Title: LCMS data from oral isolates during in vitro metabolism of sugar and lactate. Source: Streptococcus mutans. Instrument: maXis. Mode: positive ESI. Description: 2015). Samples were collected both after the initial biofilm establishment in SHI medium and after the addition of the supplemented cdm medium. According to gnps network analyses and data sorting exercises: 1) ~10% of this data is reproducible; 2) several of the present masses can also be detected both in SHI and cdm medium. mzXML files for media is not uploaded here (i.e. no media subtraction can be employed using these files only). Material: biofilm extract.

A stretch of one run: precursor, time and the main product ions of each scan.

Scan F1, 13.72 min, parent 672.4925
102.0912 <76> / 150.1289 <150> / 166.9777 <82>
172.1147 <182> / 200.9507 <101> / 210.0961 <103>
211.1015 <97> / 228.2335 <999> / 229.2379 <225>
231.1221 <68> / 257.2355 <76> / 265.0786 <75>
283.2699 <70> / 314.0639 <373> / 316.0876 <70>
341.7893 <83> / 346.0323 <80> / 427.2505 <97>
439.1384 <67> / 456.1275 <77> / 487.1338 <70>
589.3674 <70> / 669.4388 <80> / 669.6052 <88>
669.6743 <70> / 670.4426 <162> / 670.6243 <67>
672.4840 <920>

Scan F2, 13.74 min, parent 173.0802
103.0587 <59> / 115.0566 <48> / 135.1013 <37>
159.0975 <38> / 160.1013 <30> / 160.9687 <41>
171.1073 <47> / 173.0780 <999>

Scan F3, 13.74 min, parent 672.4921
129.9915 <70> / 134.9995 <81> / 150.1017 <72>
150.1269 <216> / 151.1349 <116> / 156.1392 <170>
178.9971 <85> / 194.9941 <104> / 210.0964 <72>
228.2327 <999> / 229.2364 <241> / 247.0641 <121>
263.0872 <80> / 265.0792 <101> / 271.9834 <125>
282.0952 <155> / 295.9398 <88> / 312.2988 <70>
314.0674 <282> / 314.1021 <92> / 315.0713 <130>
427.2655 <73> / 574.9381 <82> / 669.5922 <104>
670.3851 <92> / 670.4404 <97> / 670.6198 <94>
672.4875 <980>

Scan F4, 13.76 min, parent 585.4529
107.9687 <57> / 116.0556 <65> / 119.0874 <63>
150.1301 <163> / 151.1301 <108> / 179.0035 <70>
258.2194 <66> / 279.2020 <64> / 284.2929 <212>
300.2932 <63> / 327.2050 <62> / 339.0571 <77>
382.8477 <64> / 430.2461 <70> / 446.8199 <69>
448.8584 <60> / 479.0063 <58> / 519.4358 <59>
520.5040 <120> / 520.5522 <59> / 543.2130 <67>
544.2289 <75> / 544.3709 <58> / 582.1948 <58>
582.3581 <71> / 582.5922 <94> / 583.4785 <292>
585.4473 <999>

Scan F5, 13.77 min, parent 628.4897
119.0896 <105> / 150.1274 <471> / 171.1098 <100>
173.0780 <401> / 185.2016 <87> / 233.2264 <93>
281.1574 <123> / 308.3231 <109> / 323.1855 <93>
332.2063 <87> / 341.3586 <96> / 361.2383 <141>
424.2485 <87> / 427.2503 <105> / 429.2436 <90>
430.9110 <87> / 464.3758 <87> / 560.5014 <999>
561.5021 <530> / 585.2630 <105> / 625.2460 <103>
625.4296 <191> / 625.6338 <138> / 626.2489 <153>
626.4344 <191> / 626.5089 <105> / 626.5655 <135>
626.9569 <97>

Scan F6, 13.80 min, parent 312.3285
107.9688 <70> / 175.0346 <114> / 226.9507 <105>
268.3002 <70> / 310.3118 <97> / 312.3250 <999>

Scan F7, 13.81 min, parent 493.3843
135.0018 <60> / 162.0512 <48> / 172.1162 <100>
199.1849 <50> / 201.9498 <48> / 212.1118 <80>
224.9135 <48> / 232.1701 <63> / 242.2849 <64>
243.2896 <50> / 270.3055 <49> / 282.2803 <165>
285.2679 <60> / 405.3348 <90> / 433.3169 <65>
449.3394 <53> / 450.3778 <87> / 451.3516 <126>
452.3608 <49> / 453.3104 <50> / 453.3815 <81>
454.3269 <52> / 463.3216 <70> / 469.3685 <53>
490.4385 <134> / 491.3520 <79> / 491.4352 <144>
493.3795 <999>

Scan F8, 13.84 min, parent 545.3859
135.1127 <31> / 136.1116 <38> / 150.1251 <59>
151.1308 <35> / 172.1108 <41> / 173.0834 <35>
175.1475 <45> / 179.0060 <30> / 208.8919 <33>
226.9504 <32> / 246.0536 <32> / 311.3022 <33>
314.2993 <38> / 342.8566 <34> / 343.9261 <35>
361.1057 <42> / 381.1205 <35> / 400.9935 <36>
497.4968 <32> / 502.4936 <43> / 503.3065 <41>
503.4152 <39> / 503.5083 <38> / 537.1418 <32>
542.4624 <47> / 543.2289 <39> / 543.4426 <37>
545.3800 <999>

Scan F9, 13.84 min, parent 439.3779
122.1033 <40> / 149.1011 <42> / 161.1276 <41>
172.1134 <45> / 189.1577 <37> / 202.1788 <37>
202.2212 <45> / 209.1280 <32> / 212.1434 <33>
213.1272 <28> / 216.9239 <33> / 230.2494 <124>
234.9040 <33> / 243.9541 <40> / 258.2896 <32>
282.2930 <37> / 303.1069 <33> / 355.1326 <37>
369.0377 <40> / 394.2472 <28> / 406.3755 <47>
419.0257 <32> / 420.2487 <44> / 422.1643 <43>
423.3715 <32> / 437.2411 <122> / 437.3580 <37>
439.3754 <999>

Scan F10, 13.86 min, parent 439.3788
95.0870 <49> / 109.1049 <67> / 111.0802 <57>
123.1192 <38> / 133.0984 <45> / 145.1040 <52>
151.1274 <36> / 172.1124 <43> / 174.1455 <50>
190.9053 <35> / 197.1285 <42> / 206.8921 <46>
227.1813 <42> / 230.2455 <56> / 258.2764 <46>
269.2201 <36> / 282.2805 <50> / 297.3414 <39>
299.2456 <45> / 309.1063 <36> / 352.7888 <37>
421.3347 <39> / 436.2774 <45> / 436.3938 <36>
437.1841 <36> / 437.2409 <58> / 437.3526 <83>
439.3745 <999>

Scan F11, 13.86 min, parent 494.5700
134.9971 <27> / 156.1472 <40> / 173.0704 <27>
194.9717 <28> / 198.1245 <27> / 226.0429 <29>
234.0385 <27> / 244.2340 <35> / 270.3118 <49>
270.9797 <28> / 282.2863 <33> / 287.2534 <28>
296.3436 <29> / 328.1956 <28> / 381.3266 <31>
407.3391 <27> / 451.3590 <26> / 452.3458 <32>
453.3244 <28> / 457.3476 <31> / 477.8308 <27>
491.3436 <43> / 491.4341 <27> / 492.2948 <38>
492.3589 <35> / 492.4532 <62> / 492.5435 <34>
494.5656 <999>

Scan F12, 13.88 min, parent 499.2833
129.9874 <12> / 161.0216 <12> / 161.0999 <16>
173.1280 <19> / 207.1040 <13> / 226.2195 <13>
226.9525 <52> / 256.2626 <13> / 296.0182 <13>
310.3102 <28> / 311.3099 <14> / 332.2893 <12>
357.1720 <12> / 431.9691 <15> / 455.3284 <20>
457.3432 <23> / 458.3441 <12> / 459.3120 <14>
461.3365 <27> / 462.3419 <14> / 465.6588 <14>
496.4409 <12> / 496.4820 <15> / 496.5740 <36>
497.3846 <17> / 497.4861 <27> / 497.5615 <12>
499.2795 <999>

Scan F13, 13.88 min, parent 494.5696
151.1469 <29> / 167.9923 <21> / 172.1152 <43>
173.1175 <21> / 175.0317 <23> / 197.0977 <22>
216.9181 <22> / 241.1769 <24> / 270.3151 <24>
270.9764 <21> / 271.9798 <23> / 272.3213 <21>
324.2811 <25> / 353.3011 <27> / 370.0822 <22>
426.2429 <23> / 451.3705 <24> / 454.8357 <24>
457.1306 <22> / 491.3814 <24> / 491.4317 <29>
492.3742 <24> / 492.4096 <22> / 492.4619 <24>
492.5410 <44> / 492.5862 <24> / 492.7718 <31>
494.5660 <999>

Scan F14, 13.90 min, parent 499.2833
158.9647 <36> / 214.1134 <16> / 225.0954 <13>
226.9529 <44> / 310.3051 <41> / 311.2654 <15>
315.2633 <14> / 319.2299 <15> / 362.9379 <15>
417.2637 <13> / 419.2907 <20> / 454.3351 <14>
455.3264 <15> / 456.2928 <14> / 459.3204 <29>
459.3929 <15> / 460.3385 <15> / 461.3372 <48>
465.3240 <13> / 477.3351 <14> / 496.3770 <14>
496.4908 <35> / 496.5708 <37> / 497.3782 <29>
497.4437 <15> / 497.5082 <15> / 497.5605 <22>
499.2786 <999>

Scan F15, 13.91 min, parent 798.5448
136.1170 <114> / 150.1269 <999> / 151.1286 <104>
184.0699 <118> / 212.2421 <120> / 217.1017 <116>
226.2105 <114> / 269.1744 <118> / 277.1174 <116>
301.2112 <116> / 414.1272 <104> / 443.2177 <139>
453.2902 <108> / 499.2741 <124> / 514.8917 <131>
522.5837 <129> / 580.3426 <108> / 612.1850 <114>
627.3306 <106> / 660.8549 <116> / 661.5969 <118>
794.6108 <263> / 795.6056 <214> / 795.6661 <153>
796.5088 <114> / 796.5733 <168> / 796.6138 <135>
796.7619 <118>

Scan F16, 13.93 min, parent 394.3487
107.0834 <148> / 134.1015 <113> / 135.0005 <210>
158.9650 <75> / 159.9678 <129> / 184.0713 <108>
186.1318 <100> / 226.9569 <291> / 266.9848 <102>
322.2541 <54> / 324.2455 <129> / 324.8909 <92>
353.9937 <108> / 355.2491 <108> / 392.2545 <118>
392.2860 <124> / 392.3298 <113> / 394.3488 <999>

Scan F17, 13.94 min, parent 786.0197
135.1059 <159> / 150.1280 <999> / 184.0695 <365>
217.0980 <144> / 218.9189 <244> / 226.9514 <164>
228.1664 <149> / 238.1178 <152> / 244.9780 <129>
276.1709 <176> / 393.2287 <142> / 408.3763 <162>
487.3868 <132> / 494.0629 <142> / 542.4458 <149>
546.8395 <171> / 583.8913 <154> / 606.7759 <134>
647.5540 <132> / 650.9470 <129> / 653.8851 <152>
681.5092 <142> / 717.6478 <256> / 727.6200 <139>
749.0066 <139> / 782.5190 <169> / 783.5165 <224>
783.6944 <336>

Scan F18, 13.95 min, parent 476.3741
108.8971 <57> / 116.0556 <105> / 135.0032 <115>
136.0118 <67> / 137.0024 <56> / 172.1161 <58>
173.1228 <56> / 187.9363 <62> / 226.9655 <78>
228.1273 <77> / 265.2641 <58> / 270.9808 <140>
310.3098 <527> / 311.3124 <69> / 410.8574 <56>
433.0123 <58> / 433.3146 <74> / 433.3542 <64>
455.2477 <64> / 459.3205 <68> / 473.3463 <108>
473.3712 <69> / 474.1174 <72> / 474.3181 <97>
474.3605 <73> / 474.4052 <257> / 474.5089 <87>
476.3701 <999>

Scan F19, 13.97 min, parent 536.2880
98.1130 <102> / 141.9853 <112> / 149.1328 <90>
157.1410 <120> / 207.9871 <101> / 211.0435 <95>
230.2665 <99> / 252.0841 <93> / 254.2786 <173>
264.2631 <95> / 265.9614 <99> / 284.3197 <150>
285.3340 <93> / 293.1116 <99> / 298.3616 <120>
301.0248 <150> / 317.1616 <142> / 418.3051 <91>
492.5526 <118> / 493.5454 <101> / 496.2304 <98>
497.3776 <110> / 513.3801 <93> / 520.5101 <230>
533.5270 <147> / 534.4790 <197> / 534.5098 <186>
536.2831 <999>

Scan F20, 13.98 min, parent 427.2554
158.9633 <192> / 164.9847 <184> / 178.9989 <372>
180.9811 <109> / 194.9954 <382> / 195.9957 <152>
196.9820 <121> / 197.0168 <135> / 198.0097 <133>
198.9874 <95> / 210.9901 <135> / 213.0024 <194>
216.9768 <146> / 226.8216 <101> / 226.9535 <190>
229.0008 <190> / 235.0658 <127> / 239.1292 <101>
260.9481 <101> / 263.0626 <121> / 279.0590 <99>
279.0930 <97> / 280.0573 <95> / 347.1559 <97>
424.4781 <208> / 425.4093 <99> / 425.4817 <107>
427.2506 <999>

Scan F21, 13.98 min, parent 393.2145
104.0652 <985> / 135.0017 <434> / 135.0966 <724>
150.0285 <999> / 158.9625 <883> / 197.9677 <753>
204.0907 <767> / 220.1337 <420> / 226.9625 <637>
255.1075 <463> / 257.9124 <565> / 321.1565 <796>
325.0163 <652> / 349.2318 <463> / 354.9640 <709>
374.2903 <608> / 381.1790 <463> / 391.2066 <550>
391.2420 <420> / 391.3641 <796>

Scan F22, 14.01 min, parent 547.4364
108.0867 <178> / 133.0687 <205> / 150.1271 <561>
167.0754 <233> / 177.0016 <202> / 191.0871 <175>
218.9249 <205> / 235.9822 <192> / 262.2100 <175>
284.3468 <195> / 335.2788 <188> / 340.9693 <188>
415.3110 <205> / 427.4028 <178> / 487.3534 <253>
504.4305 <175> / 508.5427 <414> / 508.5849 <171>
509.5570 <339> / 530.4363 <212> / 532.5998 <175>
544.2831 <164> / 544.4131 <178> / 545.3420 <329>
545.3934 <226> / 545.4908 <568> / 545.8862 <161>
547.4363 <999>

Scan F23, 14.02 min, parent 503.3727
195.1053 <92> / 226.9537 <92> / 231.0041 <108>
235.0202 <87> / 299.9866 <99> / 349.3437 <86>
364.9017 <97> / 435.3057 <104> / 437.2262 <111>
437.9714 <99> / 456.8376 <108> / 461.2251 <91>
461.3391 <402> / 462.3436 <123> / 462.3884 <92>
463.3527 <440> / 465.3696 <164> / 474.3878 <106>
487.2524 <104> / 500.3781 <104> / 500.4164 <89>
501.0505 <99> / 501.2755 <91> / 501.3299 <166>
501.3918 <192> / 501.4200 <116> / 501.5266 <84>
503.3658 <999>

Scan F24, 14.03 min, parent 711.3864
135.0018 <129> / 136.1117 <131> / 150.1273 <999>
151.1256 <98> / 158.9601 <119> / 167.9940 <93>
171.1385 <92> / 193.0840 <90> / 196.1213 <102>
201.1560 <85> / 217.1092 <129> / 310.3149 <92>
357.2026 <117> / 405.3096 <115> / 497.2977 <85>
507.3470 <87> / 511.3939 <83> / 576.9155 <83>
577.3793 <88> / 602.4845 <87> / 661.6232 <87>
668.2639 <105> / 669.4631 <97> / 707.5176 <236>
708.6151 <117> / 708.6526 <102> / 709.6351 <132>
709.7264 <85>

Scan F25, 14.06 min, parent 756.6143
135.1035 <91> / 136.1132 <165> / 141.1612 <91>
150.1297 <290> / 204.0849 <109> / 271.1010 <96>
273.2647 <96> / 289.0879 <94> / 313.2101 <97>
385.1447 <89> / 439.1296 <145> / 454.3394 <94>
573.4832 <108> / 619.5322 <113> / 642.4443 <100>
688.6265 <518> / 689.6287 <308> / 696.3439 <170>
698.6617 <97> / 711.3846 <512> / 712.3812 <999>
713.3851 <264> / 714.3806 <122> / 752.6299 <99>
753.5527 <97> / 754.5035 <157> / 754.5640 <421>
754.7225 <166>

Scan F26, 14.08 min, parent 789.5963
150.1290 <716> / 151.1291 <329> / 158.9616 <193>
164.1479 <201> / 173.0779 <140> / 184.0736 <246>
189.1359 <172> / 226.9539 <265> / 230.1547 <146>
311.0127 <135> / 323.1712 <151> / 325.2926 <140>
362.9257 <135> / 431.9154 <143> / 464.5277 <170>
488.8611 <146> / 651.8508 <172> / 675.6249 <164>
709.3754 <212> / 721.6356 <140> / 733.6069 <148>
762.9871 <170> / 785.5068 <185> / 786.7754 <175>
787.6091 <148> / 787.6700 <297> / 788.0395 <138>
789.5902 <999>

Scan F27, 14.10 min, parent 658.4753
135.0026 <171> / 135.1082 <150> / 150.1272 <999>
158.9644 <134> / 174.0799 <138> / 176.1526 <160>
200.1997 <565> / 211.0262 <157> / 217.1088 <136>
261.1378 <141> / 274.1110 <150> / 284.2925 <328>
297.2283 <131> / 373.1900 <183> / 541.4514 <136>
588.5346 <211> / 589.5506 <202> / 614.4503 <171>
617.5511 <141> / 631.8550 <204> / 639.4818 <134>
654.5773 <134> / 654.9135 <141> / 655.5853 <302>
656.3948 <143> / 656.4321 <160> / 656.6071 <183>
658.4699 <537>

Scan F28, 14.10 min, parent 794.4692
136.0792 <131> / 136.1127 <143> / 150.1270 <999>
159.1357 <122> / 162.0385 <126> / 172.1101 <150>
173.0757 <226> / 213.0954 <136> / 217.1043 <248>
226.9488 <405> / 260.1065 <136> / 287.2265 <134>
307.2443 <129> / 330.1673 <162> / 365.1486 <157>
439.3008 <169> / 576.8912 <134> / 617.3715 <138>
617.5594 <145> / 658.6489 <126> / 711.3699 <150>
728.5597 <136> / 790.5756 <126> / 790.6240 <226>
791.8239 <162> / 792.5146 <129> / 792.5719 <169>
794.4713 <193>

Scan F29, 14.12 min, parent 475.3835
135.0054 <160> / 136.0072 <94> / 151.9188 <62>
169.0025 <74> / 169.1112 <79> / 173.0784 <76>
200.9536 <121> / 206.0887 <81> / 226.9470 <78>
250.1573 <61> / 251.7525 <66> / 268.9493 <85>
270.9772 <124> / 284.0313 <61> / 310.3184 <63>
336.9388 <58> / 415.1689 <59> / 433.3532 <59>
434.3553 <107> / 435.3557 <62> / 436.3593 <63>
441.3597 <85> / 445.3364 <84> / 470.3694 <63>
473.1046 <146> / 473.3051 <69> / 473.4943 <133>
475.3773 <999>

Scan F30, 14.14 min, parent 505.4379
167.9979 <31> / 174.1245 <40> / 184.8876 <30>
196.1267 <31> / 214.2124 <37> / 241.1925 <33>
256.2602 <97> / 262.9515 <30> / 283.2502 <33>
284.2932 <128> / 296.3197 <33> / 298.3203 <31>
310.3163 <75> / 314.9949 <34> / 338.3502 <31>
438.2251 <34> / 449.1071 <30> / 462.3409 <55>
463.3507 <50> / 464.3560 <84> / 464.4187 <30>
465.3661 <31> / 476.4747 <38> / 501.7720 <32>
502.4436 <44> / 503.3575 <38> / 503.4268 <31>
505.4335 <999>

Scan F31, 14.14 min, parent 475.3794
112.0220 <63> / 132.9906 <63> / 135.0013 <104>
137.0117 <48> / 154.0010 <66> / 175.0712 <69>
187.0534 <77> / 195.0551 <48> / 200.9498 <188>
216.9211 <58> / 220.2076 <65> / 226.9509 <50>
268.9557 <50> / 270.9767 <144> / 273.1891 <60>
275.2786 <58> / 309.2184 <58> / 323.1641 <44>
433.3485 <77> / 434.3505 <77> / 435.3625 <50>
447.3586 <45> / 457.3733 <49> / 472.3159 <54>
472.3778 <46> / 473.1078 <99> / 473.3848 <156>
475.3747 <999>

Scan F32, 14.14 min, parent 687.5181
118.0451 <94> / 136.1106 <96> / 137.1165 <87>
147.1151 <89> / 150.1284 <217> / 151.1299 <84>
172.1213 <89> / 173.0783 <92> / 264.9303 <92>
273.1825 <99> / 300.0070 <102> / 301.1629 <91>
403.2765 <86> / 430.3246 <94> / 508.5352 <86>
616.5670 <151> / 619.5275 <999> / 620.5242 <484>
643.5950 <99> / 649.3273 <91> / 676.2355 <92>
684.4059 <87> / 684.4409 <134> / 684.6663 <262>
685.3582 <87> / 685.4249 <203> / 685.5330 <242>
685.6426 <129>

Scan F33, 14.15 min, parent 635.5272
135.1058 <142> / 150.1274 <999> / 151.1299 <158>
157.1385 <140> / 173.0757 <127> / 226.9510 <291>
229.2017 <162> / 276.9188 <127> / 282.3132 <135>
284.2660 <146> / 311.2888 <195> / 328.3184 <144>
335.2653 <138> / 363.9516 <124> / 381.3189 <122>
418.2488 <140> / 430.9193 <189> / 439.3507 <133>
574.4282 <135> / 597.3512 <124> / 615.4538 <146>
615.7307 <135> / 632.4916 <146> / 632.5722 <331>
633.4116 <253> / 633.4631 <335> / 633.4919 <266>
633.6085 <153>

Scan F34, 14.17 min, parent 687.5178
112.0365 <113> / 134.0920 <128> / 136.1068 <113>
150.1264 <305> / 158.9698 <120> / 195.1076 <107>
210.0988 <100> / 307.1461 <103> / 350.3069 <107>
401.9492 <139> / 413.9242 <107> / 420.3667 <103>
517.4774 <102> / 551.4976 <98> / 555.3132 <113>
595.5762 <128> / 619.5251 <999> / 620.4500 <98>
620.5298 <361> / 621.5297 <222> / 625.8452 <113>
627.5939 <102> / 661.5091 <98> / 668.4578 <100>
684.5104 <167> / 684.6170 <158> / 685.3408 <128>
685.4235 <134>

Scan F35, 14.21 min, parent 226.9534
91.0515 <393> / 109.1028 <606> / 128.1447 <595>
158.9624 <999> / 159.9703 <444> / 166.1685 <444>
170.1193 <636> / 187.1241 <494> / 196.0960 <393>
212.0943 <434> / 225.1343 <595> / 225.2059 <383>

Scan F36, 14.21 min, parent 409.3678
130.1576 <93> / 135.0066 <99> / 137.1352 <84>
184.0605 <93> / 187.1405 <80> / 210.1164 <87>
216.9282 <65> / 232.0547 <67> / 242.1918 <84>
250.1634 <54> / 268.3098 <70> / 270.9753 <60>
326.8811 <42> / 340.9579 <61> / 342.7721 <49>
344.1293 <57> / 369.2826 <83> / 380.2820 <61>
389.1938 <79> / 394.4213 <60> / 406.3276 <47>
407.1785 <61> / 407.3221 <52> / 407.3522 <113>
409.3643 <999>

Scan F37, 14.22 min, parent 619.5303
102.0911 <90> / 133.1077 <75> / 137.1328 <85>
150.1269 <404> / 151.1335 <92> / 167.0058 <77>
222.0987 <84> / 262.1743 <77> / 274.9452 <93>
312.3288 <213> / 313.3215 <118> / 314.3347 <117>
353.9598 <78> / 395.1765 <153> / 411.9916 <77>
414.9619 <80> / 417.2353 <78> / 475.9964 <104>
478.0268 <101> / 540.0045 <110> / 558.0109 <78>
616.4995 <177> / 616.5651 <999> / 616.6453 <82>
617.4579 <169> / 617.4732 <156> / 617.5655 <987>
619.5239 <447>

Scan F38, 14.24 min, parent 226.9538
90.9774 <677> / 128.0635 <967> / 128.1424 <983>
156.0650 <870> / 158.9623 <725> / 166.0657 <548>
167.1472 <532> / 167.1755 <935> / 184.2014 <951>
211.1206 <790> / 224.9549 <468> / 225.2087 <999>

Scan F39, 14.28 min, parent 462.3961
90.9794 <94> / 125.0947 <89> / 135.0003 <182>
150.1262 <76> / 158.9639 <177> / 166.9827 <115>
172.1083 <87> / 177.0464 <108> / 184.1712 <79>
200.9695 <79> / 240.2372 <138> / 241.1152 <76>
242.2816 <146> / 243.9386 <95> / 254.2658 <113>
293.1490 <89> / 327.9218 <92> / 392.3253 <79>
403.3324 <82> / 421.3512 <80> / 422.1902 <112>
422.2177 <90> / 423.3553 <82> / 444.2826 <84>
459.3629 <120> / 460.3900 <177> / 460.4790 <77>
462.3915 <999>

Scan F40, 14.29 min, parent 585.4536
116.0534 <176> / 150.1287 <999> / 172.1213 <250>
173.0704 <213> / 190.1307 <288> / 208.1077 <180>
236.9889 <193> / 264.2666 <230> / 284.2998 <240>
285.2970 <207> / 380.9497 <203> / 449.3855 <264>
523.5077 <190> / 529.2059 <224> / 529.3779 <180>
542.4363 <196> / 543.4101 <244> / 554.8311 <203>
567.4180 <257> / 582.4979 <298> / 582.5979 <345>
583.3854 <183> / 583.4249 <366> / 583.4910 <230>
583.5029 <301> / 583.5862 <298> / 583.9006 <200>
585.4463 <325>

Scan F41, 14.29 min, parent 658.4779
134.0323 <137> / 135.0040 <317> / 150.1276 <594>
151.1445 <232> / 189.1222 <133> / 200.1991 <999>
201.1163 <161> / 217.1105 <168> / 239.1476 <133>
246.0966 <133> / 284.2903 <144> / 310.3145 <353>
311.3181 <163> / 323.1568 <156> / 325.2998 <142>
359.2475 <147> / 363.1623 <133> / 409.0319 <133>
471.1031 <260> / 593.5661 <137> / 599.5663 <140>
601.4780 <215> / 617.4751 <137> / 640.6044 <137>
643.4788 <147> / 655.4421 <147> / 655.5897 <395>
656.5710 <140>

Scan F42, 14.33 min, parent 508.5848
102.0932 <38> / 158.9650 <36> / 199.1819 <170>
200.1889 <39> / 216.9153 <30> / 254.2786 <52>
256.2653 <55> / 265.9712 <38> / 268.3034 <55>
270.3231 <63> / 283.3140 <29> / 283.3408 <44>
302.9582 <31> / 325.3394 <33> / 385.9108 <37>
392.8736 <29> / 417.0363 <36> / 464.3588 <30>
464.5175 <33> / 467.3733 <31> / 469.3443 <61>
471.3538 <39> / 505.3628 <37> / 505.4300 <128>
505.5220 <64> / 506.2311 <31> / 506.4610 <106>
508.5821 <999>

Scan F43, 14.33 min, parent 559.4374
129.9874 <71> / 150.1288 <277> / 176.0733 <71>
215.1865 <75> / 222.0988 <73> / 226.9534 <71>
227.9590 <98> / 256.2627 <75> / 270.9733 <127>
282.2798 <80> / 283.2704 <73> / 310.3107 <174>
330.1927 <75> / 357.1610 <82> / 372.2280 <251>
373.2369 <87> / 420.3960 <75> / 439.7263 <78>
492.3685 <75> / 519.3577 <69> / 556.4653 <148>
556.4911 <74> / 556.5505 <75> / 556.6000 <69>
557.4099 <92> / 557.4797 <235> / 557.5415 <102>
559.4316 <999>

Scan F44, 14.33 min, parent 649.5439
129.9852 <69> / 135.1034 <66> / 136.1093 <107>
150.1276 <999> / 151.1276 <125> / 226.9565 <75>
240.2415 <74> / 264.2654 <140> / 265.2868 <66>
310.3169 <64> / 333.2919 <67> / 339.2472 <101>
361.2383 <72> / 412.8647 <81> / 448.9351 <69>
474.9425 <66> / 505.3404 <73> / 610.3483 <66>
612.4414 <104> / 615.6124 <68> / 633.6364 <65>
646.3143 <65> / 646.6125 <118> / 647.1747 <64>
647.4756 <140> / 647.5397 <107> / 647.6188 <146>
649.5416 <277>

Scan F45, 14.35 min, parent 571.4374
135.0042 <110> / 137.0630 <99> / 150.1263 <243>
164.1404 <106> / 167.9925 <103> / 168.0105 <110>
172.1110 <121> / 177.0810 <167> / 222.1582 <101>
232.1155 <110> / 283.2639 <182> / 311.3149 <151>
312.3199 <104> / 361.3141 <130> / 433.1534 <126>
471.3454 <300> / 472.3490 <364> / 486.3723 <365>
487.2172 <131> / 506.4413 <126> / 527.4163 <133>
529.4374 <104> / 532.3104 <103> / 568.4891 <198>
568.5702 <198> / 569.4585 <374> / 569.5740 <185>
571.4332 <999>

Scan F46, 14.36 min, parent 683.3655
135.0011 <340> / 150.1275 <907> / 152.1397 <204>
167.9899 <194> / 172.1158 <216> / 207.1042 <181>
219.0899 <169> / 256.2788 <178> / 296.1418 <181>
319.9951 <181> / 343.2109 <175> / 380.1891 <194>
414.3017 <185> / 465.3416 <169> / 507.4321 <178>
517.3020 <181> / 528.9684 <197> / 619.5171 <299>
624.9557 <181> / 643.5349 <169> / 647.8688 <181>
680.4241 <229> / 680.5280 <185> / 680.5992 <242>
680.7180 <191> / 681.5273 <175> / 681.5865 <220>
683.3666 <999>

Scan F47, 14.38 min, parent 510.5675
158.9652 <59> / 200.1824 <98> / 230.9134 <72>
254.2838 <113> / 264.2766 <52> / 282.3202 <52>
285.3008 <64> / 285.3310 <64> / 309.9867 <54>
382.3577 <67> / 410.2448 <51> / 442.4477 <62>
465.4405 <53> / 465.5264 <51> / 467.3424 <79>
469.3497 <86> / 470.3739 <52> / 490.3810 <55>
491.4369 <53> / 503.3073 <55> / 506.4358 <58>
507.3136 <52> / 507.4419 <134> / 508.2285 <53>
508.3914 <71> / 508.4975 <147> / 508.5810 <999>
510.5654 <417>

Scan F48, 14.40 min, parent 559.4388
122.0946 <25> / 132.9906 <27> / 135.0003 <43>
135.1151 <27> / 136.1093 <23> / 150.1288 <81>
151.1299 <22> / 172.1161 <26> / 178.1630 <24>
183.0991 <24> / 205.0876 <31> / 206.0886 <23>
217.1029 <23> / 226.9499 <25> / 257.2680 <32>
287.9791 <26> / 352.8957 <32> / 442.3467 <25>
457.3625 <53> / 475.3762 <31> / 517.4370 <42>
521.3759 <25> / 542.4688 <23> / 544.4916 <24>
556.4061 <28> / 556.4836 <32> / 557.4047 <23>
559.4316 <999>

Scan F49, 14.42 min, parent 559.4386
90.9775 <55> / 135.0011 <55> / 135.1127 <54>
136.1116 <50> / 138.1438 <60> / 150.1273 <313>
158.9650 <72> / 175.1160 <46> / 217.1034 <55>
223.0934 <48> / 256.2637 <73> / 285.0047 <60>
289.1319 <51> / 352.9103 <48> / 354.8895 <50>
357.1909 <48> / 430.9083 <48> / 457.3650 <66>
458.3716 <54> / 459.3772 <47> / 506.3787 <51>
521.3834 <71> / 556.4371 <70> / 556.4835 <121>
557.3656 <113> / 557.4421 <95> / 557.4850 <129>
559.4335 <999>

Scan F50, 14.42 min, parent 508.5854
135.0087 <30> / 137.1305 <41> / 150.1260 <36>
199.1882 <41> / 206.1000 <41> / 226.2554 <36>
230.2423 <37> / 254.2832 <31> / 256.2964 <32>
268.3066 <45> / 270.3184 <39> / 282.2772 <42>
282.3169 <31> / 284.2941 <49> / 305.1547 <38>
329.0291 <30> / 369.3896 <33> / 438.2834 <32>
463.4070 <37> / 464.5130 <37> / 469.3477 <64>
492.5577 <47> / 505.4392 <92> / 506.3514 <55>
506.4051 <33> / 506.4732 <77> / 506.5705 <31>
508.5803 <999>

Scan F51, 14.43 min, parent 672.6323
102.0931 <196> / 135.0063 <165> / 136.1110 <699>
150.1284 <860> / 151.1289 <231> / 164.1454 <196>
165.0901 <182> / 168.9972 <147> / 173.0757 <182>
194.9911 <156> / 200.9582 <167> / 204.0878 <162>
228.2325 <999> / 246.2348 <156> / 255.0725 <162>
260.9512 <173> / 295.1834 <150> / 301.9993 <176>
307.1465 <205> / 471.9587 <170> / 494.5539 <188>
533.0056 <156> / 537.9153 <182> / 605.4087 <159>
609.4553 <159> / 670.5280 <240> / 670.6125 <659>
672.6348 <653>
